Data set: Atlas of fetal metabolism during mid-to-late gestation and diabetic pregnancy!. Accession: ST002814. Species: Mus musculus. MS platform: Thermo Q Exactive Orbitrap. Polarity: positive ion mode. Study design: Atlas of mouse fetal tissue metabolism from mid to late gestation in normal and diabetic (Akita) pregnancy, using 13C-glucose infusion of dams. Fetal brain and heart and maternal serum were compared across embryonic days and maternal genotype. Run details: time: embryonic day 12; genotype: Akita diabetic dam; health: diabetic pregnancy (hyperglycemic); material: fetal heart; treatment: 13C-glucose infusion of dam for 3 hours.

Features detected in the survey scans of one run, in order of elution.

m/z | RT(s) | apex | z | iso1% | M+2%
200.1647 | 629 | 7.0e3 | - | - | -
153.0911 | 629 | 7.0e3 | - | - | -
733.1089 | 633 | 1.4e5 | 1 | 31 | 16
315.1584 | 633 | 1.4e5 | 1 | 11 | -
263.0875 | 633 | 1.2e5 | 1 | 14 | -
248.0766 | 633 | 5.0e4 | - | - | -
212.0142 | 633 | 4.9e4 | - | - | -
775.2125 | 633 | 3.7e4 | 1 | 38 | -
245.0771 | 633 | 1.7e4 | - | - | -
342.2022 | 633 | 1.7e4 | - | - | -
168.9899 | 633 | 1.6e4 | - | - | -
172.0970 | 633 | 1.6e4 | - | - | -
392.2874 | 633 | 1.1e4 | - | - | -
238.1800 | 633 | 1.0e4 | - | - | -
128.0708 | 633 | 7.5e3 | - | - | -
330.2023 | 633 | 6.4e3 | - | - | -
232.1183 | 633 | 6.2e3 | - | - | -
113.0714 | 633 | 6.1e3 | - | - | -
212.1267 | 636 | 7.5e4 | - | - | -
388.1098 | 636 | 5.6e4 | 2 | 26 | -
249.0718 | 636 | 4.8e4 | - | - | -
831.0769 | 636 | 3.6e4 | - | - | -
79.0137 | 636 | 1.8e4 | - | - | -
290.0724 | 636 | 9.3e3 | - | - | -
285.0695 | 636 | 9.1e3 | - | - | -
415.2114 | 636 | 8.9e3 | - | - | -
354.2848 | 636 | 6.6e3 | - | - | -
164.0919 | 636 | 6.4e3 | - | - | -
262.1438 | 636 | 6.0e3 | - | - | -
271.2267 | 636 | 5.8e3 | - | - | -
137.9838 | 639 | 6.8e4 | - | - | -
176.9617 | 639 | 4.8e4 | - | - | -
257.9325 | 639 | 4.4e4 | - | - | -
252.9773 | 639 | 3.8e4 | - | - | -
133.0280 | 639 | 2.5e4 | - | - | -
212.1181 | 639 | 2.3e4 | - | - | -
212.0755 | 639 | 2.2e4 | - | - | -
243.1375 | 639 | 8.3e3 | - | - | -
189.1487 | 639 | 7.6e3 | - | - | -
144.9345 | 639 | 7.1e3 | - | - | -
142.9387 | 643 | 1.5e5 | - | - | -
262.8880 | 643 | 4.2e4 | - | - | -
198.9436 | 643 | 4.1e4 | - | - | -
260.0014 | 643 | 3.4e4 | - | - | -
158.9127 | 643 | 3.1e4 | - | - | -
183.9654 | 643 | 2.5e4 | - | - | -
354.0263 | 643 | 2.4e4 | - | - | -
218.9751 | 643 | 2.3e4 | - | - | -
240.9060 | 643 | 2.0e4 | - | - | -
193.9884 | 643 | 1.9e4 | - | - | -
244.0236 | 643 | 1.6e4 | - | - | -
316.9517 | 643 | 1.6e4 | - | - | -
240.9569 | 643 | 1.6e4 | - | - | -
318.8926 | 643 | 1.4e4 | - | - | -
240.9153 | 643 | 1.4e4 | - | - | -
297.9070 | 643 | 1.1e4 | - | - | -
236.9853 | 643 | 1.0e4 | - | - | -
278.8619 | 643 | 1.0e4 | - | - | -
202.9976 | 643 | 9.2e3 | - | - | -
257.1689 | 643 | 8.1e3 | - | - | -
188.0920 | 643 | 7.8e3 | - | - | -
185.1287 | 646 | 1.6e5 | 2 | 19 | -
164.9207 | 646 | 3.7e4 | - | - | -
484.9757 | 646 | 3.3e4 | 1 | 19 | -
616.1767 | 646 | 1.5e4 | 1 | 44 | -
224.9790 | 646 | 1.2e4 | - | - | -
547.9718 | 646 | 1.1e4 | - | - | -
240.1709 | 646 | 9.1e3 | - | - | -
173.0811 | 646 | 7.3e3 | - | - | -
502.0025 | 649 | 1.0e5 | 1 | 16 | 8
506.9589 | 649 | 3.5e4 | - | - | -
444.0316 | 649 | 3.3e4 | - | - | -
262.8973 | 649 | 2.0e4 | - | - | -
210.0613 | 649 | 1.5e4 | - | - | -
528.9412 | 649 | 9.8e3 | - | - | -
239.9226 | 649 | 9.3e3 | - | - | -
180.8946 | 649 | 9.1e3 | - | - | -
466.0138 | 649 | 7.5e3 | - | - | -
157.1701 | 649 | 7.2e3 | - | - | -
452.0030 | 649 | 6.3e3 | - | - | -
523.9716 | 649 | 5.9e3 | - | - | -
215.0162 | 652 | 4.6e4 | 1 | 22 | -
174.1603 | 652 | 1.8e4 | - | - | -
264.0715 | 652 | 1.4e4 | - | - | -
228.1706 | 652 | 1.2e4 | - | - | -
229.1545 | 652 | 1.0e4 | - | - | -
563.9491 | 652 | 6.9e3 | - | - | -
298.2741 | 652 | 6.1e3 | - | - | -
368.0411 | 656 | 2.5e4 | - | - | -
390.0230 | 656 | 1.0e4 | - | - | -
385.0678 | 656 | 9.7e3 | - | - | -
213.1214 | 656 | 9.5e3 | - | - | -
356.0756 | 656 | 9.5e3 | - | - | -
157.0358 | 656 | 7.4e3 | - | - | -
195.9687 | 656 | 7.3e3 | - | - | -
230.1976 | 656 | 5.7e3 | - | - | -
153.0911 | 656 | 5.0e3 | - | - | -
606.0846 | 659 | 3.9e4 | 1 | 33 | 25
133.0914 | 659 | 1.7e4 | - | - | -
609.0943 | 659 | 1.3e4 | - | - | -
70.0659 | 659 | 1.0e4 | - | - | -
612.1047 | 659 | 9.4e3 | - | - | -
628.0671 | 659 | 8.4e3 | - | - | -
340.8839 | 659 | 5.6e3 | - | - | -
177.0549 | 659 | 5.5e3 | - | - | -
133.1182 | 659 | 5.3e3 | - | - | -
115.0870 | 663 | 2.6e5 | 1 | 7 | -
134.1007 | 663 | 2.2e5 | - | - | -
155.0792 | 663 | 8.2e4 | 1 | 7 | -
212.0638 | 663 | 3.5e4 | - | - | -
344.1849 | 663 | 3.3e4 | - | - | -
177.0612 | 663 | 2.4e4 | - | - | -
136.1074 | 663 | 1.4e4 | - | - | -
212.1149 | 663 | 1.4e4 | - | - | -
275.0376 | 663 | 1.1e4 | - | - | -
297.9164 | 663 | 1.1e4 | - | - | -
177.9576 | 663 | 9.2e3 | - | - | -
331.0024 | 663 | 5.5e3 | - | - | -
146.1176 | 663 | 5.2e3 | - | - | -
275.9344 | 663 | 4.9e3 | - | - | -
220.1777 | 663 | 4.6e3 | - | - | -
80.0213 | 663 | 4.5e3 | - | - | -
142.9482 | 666 | 1.5e5 | - | - | -
220.9253 | 666 | 3.4e4 | - | - | -
133.0814 | 666 | 2.4e4 | - | - | -
158.9221 | 666 | 2.1e4 | - | - | -
163.1078 | 666 | 1.9e4 | - | - | -
354.0358 | 666 | 1.9e4 | - | - | -
240.9250 | 666 | 1.9e4 | - | - | -
262.9070 | 666 | 1.7e4 | - | - | -
201.9729 | 666 | 1.5e4 | - | - | -
300.8915 | 666 | 1.2e4 | - | - | -
410.0311 | 666 | 1.1e4 | - | - | -
198.9056 | 666 | 9.2e3 | - | - | -
316.9611 | 666 | 8.2e3 | - | - | -
177.0863 | 666 | 8.1e3 | - | - | -
252.0630 | 666 | 8.0e3 | - | - | -
183.9749 | 666 | 7.6e3 | - | - | -
221.0174 | 666 | 7.5e3 | - | - | -
341.0032 | 666 | 5.8e3 | - | - | -
195.0592 | 666 | 5.8e3 | - | - | -
185.9906 | 666 | 5.2e3 | - | - | -
300.9836 | 666 | 4.8e3 | - | - | -
445.1646 | 666 | 4.3e3 | - | - | -
106.9721 | 666 | 4.0e3 | - | - | -
189.1348 | 670 | 2.2e5 | 1 | 6 | -
196.1181 | 670 | 1.1e5 | 1 | 9 | -
306.0931 | 670 | 4.1e4 | - | - | -
203.0068 | 670 | 3.3e4 | - | - | -
483.9919 | 670 | 2.1e4 | - | - | -
186.9120 | 670 | 1.1e4 | - | - | -
464.0812 | 670 | 8.2e3 | - | - | -
243.1579 | 670 | 7.6e3 | - | - | -
217.0535 | 670 | 6.7e3 | - | - | -
319.8985 | 670 | 6.2e3 | - | - | -
128.0821 | 670 | 5.7e3 | - | - | -
236.8989 | 670 | 5.6e3 | - | - | -
376.0175 | 670 | 5.2e3 | - | - | -
389.0454 | 670 | 4.5e3 | - | - | -
217.9502 | 673 | 4.4e4 | - | - | -
328.0750 | 673 | 2.0e4 | - | - | -
238.8985 | 673 | 9.8e3 | - | - | -
296.0513 | 673 | 5.3e3 | - | - | -
236.9989 | 677 | 9.0e3 | - | - | -
428.2753 | 677 | 5.9e3 | - | - | -
206.0555 | 677 | 5.9e3 | - | - | -
274.9429 | 677 | 4.2e3 | - | - | -
164.9302 | 680 | 5.7e4 | - | - | -
424.1019 | 680 | 4.5e4 | - | - | -
183.1105 | 680 | 3.6e4 | - | - | -
239.9323 | 680 | 2.3e4 | - | - | -
372.2161 | 680 | 2.0e4 | - | - | -
205.0926 | 680 | 1.4e4 | - | - | -
281.0872 | 680 | 8.2e3 | - | - | -
714.7271 | 680 | 7.4e3 | - | - | -
280.9839 | 680 | 5.8e3 | - | - | -
137.0711 | 684 | 1.6e5 | 1 | 7 | -
446.0839 | 684 | 1.4e4 | - | - | -
242.9070 | 684 | 1.0e4 | - | - | -
161.1503 | 684 | 9.3e3 | - | - | -
222.9209 | 684 | 8.1e3 | - | - | -
178.9031 | 684 | 8.1e3 | - | - | -
176.9237 | 684 | 7.2e3 | - | - | -
162.1258 | 684 | 7.2e3 | - | - | -
356.0059 | 684 | 6.4e3 | - | - | -
340.9141 | 684 | 6.2e3 | - | - | -
339.2644 | 684 | 4.2e3 | - | - | -
126.0528 | 684 | 4.1e3 | - | - | -
202.9218 | 688 | 2.8e4 | - | - | -
136.9499 | 688 | 1.4e4 | - | - | -
212.0505 | 688 | 8.4e3 | - | - | -
218.8956 | 688 | 6.8e3 | - | - | -
268.8934 | 688 | 6.7e3 | - | - | -
370.0004 | 688 | 6.4e3 | - | - | -
205.0044 | 688 | 5.4e3 | - | - | -
226.9365 | 688 | 4.6e3 | - | - | -
118.1004 | 688 | 4.6e3 | - | - | -
324.8990 | 688 | 4.5e3 | - | - | -
432.8876 | 688 | 4.4e3 | - | - | -
205.1185 | 688 | 4.3e3 | - | - | -
